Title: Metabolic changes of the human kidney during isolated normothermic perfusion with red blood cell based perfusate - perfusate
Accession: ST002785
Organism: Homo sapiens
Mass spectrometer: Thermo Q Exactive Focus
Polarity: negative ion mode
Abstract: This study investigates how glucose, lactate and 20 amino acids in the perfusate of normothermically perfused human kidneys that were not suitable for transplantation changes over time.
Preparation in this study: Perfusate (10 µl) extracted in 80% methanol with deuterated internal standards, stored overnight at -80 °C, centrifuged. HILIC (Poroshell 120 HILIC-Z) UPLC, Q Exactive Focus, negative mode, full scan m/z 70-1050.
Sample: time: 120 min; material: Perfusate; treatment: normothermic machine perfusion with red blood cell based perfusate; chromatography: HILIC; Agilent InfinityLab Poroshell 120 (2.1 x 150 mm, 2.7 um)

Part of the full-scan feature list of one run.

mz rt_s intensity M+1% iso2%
180.033 119 7.2e4 - -
280.070 119 6.2e4 - -
287.082 119 4.7e4 - -
231.019 119 4.1e4 - -
173.989 119 4.1e4 - -
202.997 119 3.7e4 - -
367.357 119 2.4e5 29 -
222.080 119 1.8e5 - -
158.049 119 1.7e5 - -
236.096 119 1.2e5 - -
363.251 119 1.2e5 - -
307.264 119 1.1e5 - -
339.326 119 1.0e5 - -
381.373 119 7.9e4 - -
99.925 119 7.0e4 - -
197.060 119 6.7e4 - -
199.064 119 6.1e4 - -
160.046 119 5.5e4 - -
365.267 120 2.0e5 21 -
309.279 120 1.5e5 21 -
343.265 120 1.5e5 - -
166.022 120 1.1e5 - -
297.279 120 9.8e4 - -
312.172 120 9.4e4 - -
326.187 120 9.1e4 - -
395.389 120 9.0e4 - -
305.248 120 8.5e4 - -
339.208 120 6.7e4 - -
353.342 120 6.4e4 - -
295.264 120 5.2e4 - -
185.048 120 5.0e4 - -
342.269 120 4.8e4 - -
194.987 120 4.2e4 - -
282.066 120 3.8e4 - -
250.111 120 3.7e4 - -
235.973 120 3.5e4 - -
388.877 120 3.1e4 - -
193.086 120 3.0e4 - -
399.220 120 3.0e4 - -
297.152 120 2.0e5 - -
341.222 120 1.6e5 - -
375.220 120 1.4e5 - -
179.057 120 1.3e5 - -
315.041 120 1.3e5 - -
344.285 120 1.2e5 - -
315.209 120 1.2e5 - -
327.232 120 9.9e4 - -
225.069 120 9.4e4 - -
341.269 120 9.0e4 - -
329.269 120 8.9e4 - -
567.535 120 7.5e4 - -
137.024 120 6.9e4 - -
136.028 120 6.6e4 - -
565.520 120 6.4e4 - -
92.025 120 6.0e4 - -
143.023 120 5.7e4 - -
343.219 120 5.3e4 - -
122.976 120 4.4e4 - -
136.034 121 2.4e5 - -
539.504 121 1.7e5 - -
537.488 121 9.1e4 - -
570.350 121 8.8e4 - -
365.236 121 8.5e4 - -
309.173 121 8.2e4 - -
329.922 121 8.1e4 - -
331.918 121 7.9e4 - -
378.312 121 6.8e4 - -
226.007 121 5.2e4 - -
131.957 121 5.1e4 - -
561.486 121 4.9e4 - -
218.991 121 4.9e4 - -
331.265 121 4.5e4 - -
285.134 121 4.3e4 - -
243.018 121 4.3e4 - -
99.962 121 4.0e4 - -
179.035 121 3.7e4 - -
406.343 121 3.6e4 - -
133.992 121 3.4e4 - -
179.082 121 3.0e4 - -
309.087 121 3.0e4 - -
313.191 121 2.5e5 13 37
349.352 121 2.4e5 - -
280.991 121 2.2e5 - -
511.472 121 2.0e5 - -
239.201 121 1.7e5 - -
336.373 121 1.7e5 - -
327.253 121 1.6e5 19 -
510.611 121 1.6e5 - -
192.989 121 1.5e5 - -
213.964 121 1.5e5 - -
301.238 121 1.4e5 - -
187.097 121 1.3e5 - -
542.318 121 1.2e5 - -
277.217 121 1.1e5 - -
349.204 121 1.1e5 - -
323.189 121 1.1e5 - -
293.179 121 1.0e5 - -
223.097 121 9.8e4 - -
215.032 121 9.5e4 - -
337.205 121 9.0e4 - -
302.984 121 8.4e4 - -
246.074 121 7.9e4 - -
152.002 121 7.7e4 - -
279.993 121 7.2e4 - -
306.013 121 7.2e4 - -
332.173 121 6.4e4 - -
277.059 121 6.2e4 - -
173.081 121 6.1e4 - -
270.088 121 5.3e4 - -
88.004 121 5.2e4 - -
289.193 121 5.0e4 - -
425.363 121 4.8e4 - -
166.914 121 3.9e4 - -
213.186 121 2.3e5 - -
297.243 121 1.8e5 - -
313.386 121 1.6e5 - -
225.186 121 1.6e5 - -
272.062 121 1.4e5 - -
229.057 121 1.3e5 - -
404.014 121 1.3e5 24 -
338.961 121 1.2e5 - -
312.329 121 1.1e5 - -
214.047 121 1.0e5 - -
326.047 121 9.4e4 - -
300.376 121 8.5e4 - -
289.341 121 7.5e4 - -
248.080 121 7.4e4 - -
243.992 121 7.3e4 - -
251.352 121 7.1e4 - -
357.937 121 5.9e4 - -
238.343 121 5.7e4 - -
95.980 121 5.5e4 - -
313.238 121 5.1e4 - -
340.957 121 5.0e4 - -
263.023 121 4.8e4 - -
336.206 121 4.8e4 - -
209.933 121 4.7e4 - -
173.005 121 4.6e4 - -
397.332 121 4.5e4 - -
377.450 121 4.3e4 - -
187.028 121 3.8e4 - -
162.913 121 3.7e4 - -
205.035 121 3.5e4 - -
609.139 121 3.5e4 - -
197.031 121 3.2e4 - -
143.071 122 1.6e5 - -
185.154 122 1.3e5 - -
176.884 122 5.9e4 - -
287.222 122 3.7e4 - -
169.063 122 3.1e4 - -
152.883 122 2.0e5 - -
241.012 122 1.5e5 - -
174.887 122 1.5e5 - -
163.896 122 1.4e5 - -
145.050 122 8.8e4 - -
183.139 122 6.1e4 - -
154.881 122 5.9e4 - -
243.009 122 4.7e4 - -
384.007 122 4.3e4 - -
117.983 122 3.8e4 - -
222.314 122 3.5e4 - -
366.004 122 3.4e4 - -
116.004 122 2.6e5 - -
121.944 122 2.3e5 - -
150.886 122 2.1e5 - -
130.059 122 2.0e5 - -
165.894 122 1.5e5 - -
118.001 122 1.5e5 - -
108.902 122 9.0e4 - -
199.035 122 8.9e4 - -
197.038 122 8.8e4 - -
110.899 122 6.6e4 - -
254.997 122 6.3e4 - -
210.842 122 5.9e4 - -
233.918 122 4.7e4 - -
208.845 122 4.6e4 - -
258.991 122 4.2e4 - -
231.921 122 3.5e4 - -
97.965 123 9.7e4 - -
256.994 123 7.8e4 - -
169.123 123 6.1e4 - -
437.972 123 5.4e4 - -
439.969 123 5.2e4 - -
137.072 123 4.7e4 - -
140.919 123 4.6e4 - -
268.801 123 4.6e4 - -
157.976 123 4.4e4 - -
228.963 123 3.9e4 - -
226.965 123 3.5e4 - -
212.839 123 3.4e4 - -
134.853 123 3.4e4 - -
205.123 123 2.9e4 - -
252.038 123 2.8e4 - -
329.152 123 1.3e5 21 33
180.842 123 9.1e4 - -
269.212 123 6.6e4 - -
356.171 123 4.8e4 - -
192.077 123 4.0e4 - -
178.844 123 7.7e4 - -
172.142 123 6.9e4 - -
217.144 123 5.7e4 - -
178.815 123 5.1e4 - -
299.259 123 4.8e4 - -
271.228 123 4.7e4 - -
235.120 123 4.3e4 - -
208.789 123 3.7e4 - -
134.936 123 3.6e4 - -
249.113 124 1.8e5 13 -
136.898 124 7.2e4 - -
135.092 124 7.0e4 - -
176.817 124 3.5e4 - -
185.045 124 3.4e4 - -
141.092 124 8.8e4 - -
155.107 124 4.7e4 - -
193.108 124 1.5e5 - -
169.834 124 8.7e4 - -
167.837 124 7.2e4 - -
228.033 124 4.5e4 - -
201.983 124 4.0e4 - -
213.149 124 3.4e4 - -
203.129 124 3.2e4 - -
134.080 124 3.1e4 - -
575.467 124 2.8e4 - -
136.877 125 1.2e5 - -
182.825 125 5.4e4 - -
191.107 125 4.1e4 - -
171.831 125 5.1e4 - -
127.001 125 4.8e4 - -
74.033 126 3.2e4 - -
596.497 126 4.3e4 - -
140.872 126 6.0e4 - -
125.900 126 3.7e4 - -
138.875 127 1.2e5 - -
196.910 127 2.9e4 - -
270.798 127 3.2e4 - -
595.493 128 8.9e4 - -
244.137 128 5.8e4 - -
183.934 128 4.0e4 - -
315.893 128 3.9e4 - -
127.076 128 3.2e4 - -
196.903 129 1.0e5 - -
123.902 129 1.0e5 - -
187.051 129 3.3e4 - -
185.118 129 6.0e4 - -
141.923 129 3.6e4 - -
200.806 129 3.0e4 - -
593.478 129 5.5e4 35 -
156.998 129 5.4e4 - -
125.900 129 3.7e4 - -
192.911 130 1.2e5 - -
165.092 130 3.7e4 - -
135.045 130 3.1e4 - -
539.431 130 3.0e4 - -
279.960 131 4.1e4 - -
136.863 131 1.7e5 - -
203.946 131 2.8e4 - -
187.134 132 4.3e4 - -
173.118 132 4.2e4 - -
406.146 132 2.9e4 - -
113.097 132 1.0e5 - -
201.113 132 3.0e4 - -
370.169 133 6.3e4 - -
125.900 133 3.1e4 - -
116.080 134 4.5e4 - -
379.002 136 4.1e4 - -
453.176 136 1.1e5 - -
163.076 137 3.1e4 - -
136.028 138 7.9e4 - -
206.973 139 3.5e4 - -
229.020 140 5.5e4 - -
204.976 141 7.0e4 - -
134.936 149 3.3e4 - -
152.048 150 2.8e4 - -
343.025 152 1.7e5 11 -
202.051 153 1.3e5 - -
214.021 154 5.1e4 - -
272.883 155 4.1e4 - -
134.853 155 3.0e4 - -
293.054 155 2.9e4 - -
127.040 156 1.1e5 - -
188.075 157 4.3e4 - -
391.133 157 4.2e4 - -
242.176 158 2.3e5 - -
389.137 158 1.2e5 - -
243.179 160 3.2e4 - -
213.017 160 8.5e4 - -
278.152 160 8.0e4 - -
836.003 160 2.9e4 - -
195.079 161 3.4e4 - -
215.014 164 2.9e4 - -
134.852 165 3.4e4 - -
249.063 166 3.0e4 - -
134.937 167 3.0e4 - -
136.898 167 6.5e4 - -
200.051 170 2.9e4 - -
151.061 171 1.3e5 - -
171.004 173 8.1e4 - -
267.073 175 1.1e5 - -
173.001 176 3.0e4 - -
216.961 177 6.1e4 - -
329.190 177 4.4e4 - -
230.990 179 6.3e4 - -
134.936 179 3.8e4 - -
279.039 180 2.2e5 12 38
122.033 182 2.9e4 - -
174.059 185 1.5e5 - -
134.853 185 3.6e4 - -
134.989 186 4.4e4 - -
166.018 186 3.6e4 - -
382.485 186 2.8e4 - -
189.000 188 8.6e4 - -
135.073 188 4.6e4 - -
198.026 188 4.1e4 - -
313.908 188 3.4e4 - -
152.023 188 1.2e5 - -
169.007 188 9.4e4 - -
500.321 188 3.4e4 - -
134.853 188 4.0e4 - -
92.025 190 2.2e5 - -
178.859 190 5.5e4 - -
134.989 190 5.1e4 - -
196.011 190 2.9e4 - -
182.861 191 3.5e4 - -
187.002 192 2.4e5 - -
174.008 192 9.9e4 - -
275.935 192 3.3e4 - -
279.011 193 1.4e5 - -
257.939 193 1.4e5 - -
165.055 193 6.2e4 - -
281.008 193 4.9e4 - -
458.995 193 3.4e4 - -
174.002 193 2.9e4 - -
136.028 193 2.3e5 - -
153.030 193 3.8e4 - -
332.478 194 2.8e4 - -
277.014 194 1.5e5 - -
248.080 194 4.0e4 - -
695.995 194 3.7e4 - -
176.858 194 3.6e4 - -
182.032 195 3.8e4 - -
311.911 195 3.7e4 - -
92.025 195 2.6e5 7 -
222.010 195 6.9e4 - -
195.052 195 3.2e4 - -
286.912 196 3.1e4 - -
355.918 196 2.9e4 - -
156.944 196 7.5e4 - -
134.937 196 4.2e4 - -
694.664 196 4.0e4 - -
172.005 197 7.7e4 - -
463.987 197 4.1e4 - -
464.986 197 1.1e5 - -
515.992 197 4.9e4 - -
836.669 197 3.5e4 - -
489.490 197 3.4e4 - -
410.984 197 2.8e4 - -
331.918 197 1.0e5 - -
224.007 197 9.5e4 - -
314.905 197 6.0e4 - -
838.998 197 3.1e4 - -
180.946 197 3.0e4 - -
281.054 198 2.0e5 - -
222.080 198 7.1e4 - -
221.970 198 6.3e4 - -
407.988 198 5.3e4 - -
497.658 198 4.7e4 - -
382.485 198 3.8e4 - -
434.892 198 3.3e4 - -
74.940 198 2.5e5 - -
127.943 198 1.7e5 - -
305.160 198 7.2e4 - -
333.915 198 3.1e4 - -
210.931 199 2.2e5 - -
91.967 199 1.3e5 - -
276.931 199 9.7e4 - -
283.051 199 7.3e4 - -
209.934 199 5.9e4 - -
202.928 199 5.7e4 - -
192.989 199 3.3e4 - -
944.003 199 3.1e4 - -
980.666 199 2.9e4 - -
99.925 199 5.7e4 - -
178.949 199 5.6e4 - -
176.952 200 5.2e4 - -
383.484 200 3.6e4 - -
353.986 200 3.0e4 - -
838.001 200 6.9e4 - -
979.335 200 3.1e4 - -
94.990 201 1.3e5 - -
167.834 201 7.9e4 - -
134.989 201 5.3e4 - -
490.489 201 4.4e4 - -
172.958 201 2.9e4 - -
135.074 202 3.0e4 - -
838.666 202 4.1e4 - -
80.975 203 2.9e4 - -
330.481 203 1.0e5 - -
466.983 203 5.4e4 - -
839.330 203 4.8e4 - -
461.990 203 4.1e4 - -
